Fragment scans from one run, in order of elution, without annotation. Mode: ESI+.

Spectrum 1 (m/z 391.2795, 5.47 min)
95.083:135 105.068:187 107.084:158 119.084:243 121.100:151 131.083:124 133.098:306 145.098:306 147.113:239 157.099:129 159.115:142 161.132:198 171.114:155 199.145:138 213.161:540 247.167:129 355.261:999 356.264:232

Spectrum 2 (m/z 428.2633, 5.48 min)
147.115:22 159.114:23 245.151:40 259.170:22 319.240:21 337.250:41 355.261:999 356.264:221 357.268:35 373.274:67 374.274:25 411.217:24

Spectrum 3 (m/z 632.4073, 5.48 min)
213.159:37 319.235:42 337.251:73 355.262:999 356.265:207 373.272:581 374.277:71 410.254:46 410.765:35 419.256:83 428.270:71 428.775:35 431.271:163 432.275:34 437.281:35 447.244:58 465.244:101 466.250:40

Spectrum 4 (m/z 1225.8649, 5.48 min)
355.261:94 356.268:26 373.271:499 374.274:74 375.275:28 391.282:44 781.564:48 799.570:104 800.568:85 801.567:28 817.584:999 818.587:578 819.591:139 820.599:42 855.526:24

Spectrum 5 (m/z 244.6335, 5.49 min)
81.068:511 95.084:176 97.965:406 105.068:383 107.084:426 119.083:280 145.097:191 161.070:178 167.036:225 169.068:189 170.074:336 185.047:268 196.088:280 197.105:420 206.111:371 215.118:486 224.122:999 233.128:446

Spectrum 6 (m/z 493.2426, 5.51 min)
393.210:59 411.218:209 413.226:44 418.238:46 429.228:307 430.220:52 431.277:51 435.249:43 436.253:47 447.238:863 448.243:227 449.240:58 465.251:999 466.253:380 483.262:270 484.266:137 490.313:73 491.315:52

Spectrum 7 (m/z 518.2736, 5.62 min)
83.050:49 326.959:43 395.224:213 396.226:72 404.074:44 413.235:540 414.244:122 415.239:58 431.243:858 432.252:238 433.247:78 433.279:73 449.254:530 450.261:305 451.257:47 467.266:999 468.271:225 469.275:71

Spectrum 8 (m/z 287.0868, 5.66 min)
68.995:22 69.033:24 79.052:23 84.958:34 95.047:21 103.051:36 118.040:71 121.062:27 131.001:24 133.062:239 135.078:29 137.056:27 153.015:999 154.020:92 161.057:250 179.028:23 226.059:25 287.087:22

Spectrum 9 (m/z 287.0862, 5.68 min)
79.053:37 97.025:34 103.053:47 109.062:52 118.039:78 133.063:139 153.015:999 154.023:66 161.058:379 172.076:31 244.918:36

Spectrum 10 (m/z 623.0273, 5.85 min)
287.946:44 289.942:53 331.954:66 351.958:62 373.959:44 393.969:129 395.963:46 413.974:85 415.973:91 455.985:179 457.989:53 475.989:99 477.989:302 478.984:44 540.003:773 541.012:57 558.015:189 623.031:999

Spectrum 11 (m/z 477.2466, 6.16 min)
357.273:28 395.224:168 396.227:35 413.236:282 414.235:63 431.245:826 432.248:227 449.256:999 450.260:285 451.264:47 467.265:166 468.269:37

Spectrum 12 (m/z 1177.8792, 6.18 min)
357.277:999 358.280:222 359.281:27 375.287:376 376.290:86 393.298:87 749.572:37 785.594:175 786.596:95 787.601:26

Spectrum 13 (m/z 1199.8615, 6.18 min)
357.276:81 358.281:23 415.281:999 416.284:243 417.288:36 433.290:221 434.295:57 611.932:32 807.576:353 808.579:167 809.585:49

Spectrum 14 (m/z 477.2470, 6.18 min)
357.275:20 395.223:140 396.226:49 413.236:285 414.237:68 431.245:675 432.249:195 433.251:32 449.256:999 450.259:290 451.262:61 467.266:183 468.270:37

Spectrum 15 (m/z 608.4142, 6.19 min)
195.135:20 201.160:36 203.181:26 275.196:32 339.263:26 355.257:24 357.277:999 358.280:264 359.292:41 415.281:118 416.288:24 431.248:93 432.248:33 433.293:29 449.255:255 450.257:96 467.268:45 567.221:27

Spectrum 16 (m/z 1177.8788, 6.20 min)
357.277:999 358.282:190 359.282:37 375.288:327 376.293:146 393.300:110 394.296:52 749.562:49 767.580:32 785.594:247 786.598:157 787.600:23

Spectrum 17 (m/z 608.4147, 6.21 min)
135.116:41 195.135:38 357.276:999 358.283:308 401.342:43 415.285:63 431.249:101 449.256:286 450.249:56 453.257:54 467.264:73 468.276:40 561.217:47 564.215:35 567.225:117 579.217:48

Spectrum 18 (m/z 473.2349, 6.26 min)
80.950:48 82.943:72 306.270:61 395.224:123 413.237:128 414.239:65 431.244:816 432.259:64 439.260:44 449.256:999 450.268:92 467.265:118 468.265:82

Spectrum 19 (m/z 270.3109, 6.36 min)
84.961:47 85.102:50 102.127:83 184.203:99 186.219:480 270.313:999

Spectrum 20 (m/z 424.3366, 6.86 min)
58.960:111 67.053:103 69.069:77 79.055:61 83.082:65 85.027:999 90.976:155 109.099:76 130.997:61 145.059:104 149.009:90 151.073:67 162.916:103 188.915:90 206.927:68 220.930:78 232.925:57 331.213:77

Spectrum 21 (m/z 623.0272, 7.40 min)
125.990:62 289.939:51 331.954:97 333.950:62 352.937:50 393.968:106 413.978:66 415.968:85 455.983:117 457.978:50 475.992:172 477.990:346 479.000:47 540.006:780 541.003:85 558.018:310 559.020:40 623.031:999

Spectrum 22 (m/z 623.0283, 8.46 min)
269.935:83 287.945:51 331.954:75 351.959:50 371.966:63 393.974:102 413.972:90 415.975:83 455.983:137 457.979:47 475.989:136 477.990:410 540.007:946 541.007:123 558.016:339 559.021:52 623.031:999

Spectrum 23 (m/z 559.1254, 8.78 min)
559.129:999 559.422:36

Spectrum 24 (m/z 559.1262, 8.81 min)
90.974:40 283.053:25 356.067:21 357.066:25 559.129:999

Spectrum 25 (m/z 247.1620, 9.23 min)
66.034:135 83.060:76 107.058:166 116.962:42 124.085:999 148.084:75 165.108:79

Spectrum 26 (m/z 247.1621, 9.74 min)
66.032:35 76.934:45 83.059:85 107.059:193 117.962:29 124.085:999 125.087:55 148.084:155 149.088:32 165.109:30

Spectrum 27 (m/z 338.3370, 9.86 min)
67.053:261 69.069:914 71.084:310 79.054:319 81.068:574 83.084:999 93.068:559 95.084:783 97.063:449 97.099:602 100.074:673 107.084:667 109.098:462 111.078:301 114.089:456 121.100:434 128.104:273 135.114:585

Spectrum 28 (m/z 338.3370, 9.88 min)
69.069:764 79.053:231 81.068:434 83.084:999 86.059:211 93.068:584 95.084:608 97.063:445 97.099:727 100.074:460 107.084:515 109.099:326 111.079:316 114.089:298 121.099:461 125.094:241 135.114:401 149.130:328

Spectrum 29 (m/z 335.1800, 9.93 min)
67.052:212 69.069:657 79.053:321 81.068:231 83.084:999 85.099:284 93.068:660 95.084:504 97.063:484 97.099:515 100.073:484 107.083:667 109.100:379 111.078:262 111.116:217 114.089:377 121.099:433 135.115:577

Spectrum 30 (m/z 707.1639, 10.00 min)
177.089:28 190.899:30 221.109:25 247.166:36 300.062:27 311.113:29 356.065:39 357.063:82 362.022:33 369.149:28 372.098:48 705.444:32 705.507:27 707.169:999

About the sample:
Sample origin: Homo sapiens
Acquired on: maXis
Study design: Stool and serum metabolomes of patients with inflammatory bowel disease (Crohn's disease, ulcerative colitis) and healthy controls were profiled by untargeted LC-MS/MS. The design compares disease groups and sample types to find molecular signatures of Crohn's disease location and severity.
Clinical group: Crohn's disease
Material: feces
Data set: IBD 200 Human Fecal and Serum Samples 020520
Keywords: human, fecal, IBD
